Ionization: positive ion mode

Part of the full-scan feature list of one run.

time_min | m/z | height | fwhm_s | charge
17.33 | 598.511 | 1.6e2 | 7 | -
17.33 | 454.365 | 1.5e2 | 3 | -
17.33 | 654.567 | 1.4e2 | 3 | -
17.33 | 643.556 | 1.4e2 | 7 | -
17.33 | 613.520 | 1.4e2 | 11 | -
17.33 | 683.563 | 8.9e1 | 7 | -
17.33 | 782.667 | 5.3e1 | 5 | -
17.34 | 559.481 | 1.5e2 | 11 | -
17.34 | 681.593 | 1.0e2 | 4 | -
17.34 | 706.694 | 9.4e1 | 4 | -
17.34 | 486.387 | 9.2e1 | 8 | -
17.34 | 718.681 | 8.8e1 | 6 | -
17.34 | 527.526 | 8.0e1 | 10 | -
17.34 | 702.678 | 8.0e1 | 2 | -
17.34 | 713.596 | 7.9e1 | 4 | -
17.34 | 652.550 | 7.4e1 | 5 | -
17.34 | 381.324 | 6.9e1 | 5 | -
17.34 | 639.653 | 6.2e1 | 5 | -
17.34 | 907.678 | 4.5e1 | 3 | -
17.34 | 486.495 | 4.1e1 | 5 | -
17.34 | 498.488 | 1.5e2 | 6 | -
17.34 | 672.618 | 1.5e2 | 8 | -
17.34 | 357.259 | 1.4e2 | 29 | -
17.34 | 394.339 | 1.0e2 | 40 | -
17.34 | 744.568 | 7.5e1 | 7 | -
17.34 | 500.508 | 5.4e1 | 4 | -
17.34 | 528.546 | 5.3e1 | 8 | -
17.35 | 515.419 | 1.3e2 | 13 | -
17.35 | 497.468 | 1.2e2 | 7 | -
17.35 | 948.710 | 8.3e1 | 12 | 1
17.35 | 659.495 | 8.2e1 | 5 | -
17.35 | 711.615 | 6.7e1 | 4 | -
17.35 | 291.252 | 5.0e1 | 13 | -
17.36 | 517.435 | 1.4e2 | 6 | -
17.36 | 904.677 | 1.4e2 | 8 | 1
17.36 | 671.591 | 9.2e1 | 4 | -
17.36 | 651.645 | 8.8e1 | 2 | -
17.36 | 716.547 | 8.8e1 | 6 | -
17.36 | 616.452 | 8.3e1 | 4 | -
17.36 | 832.222 | 7.7e1 | 10 | -
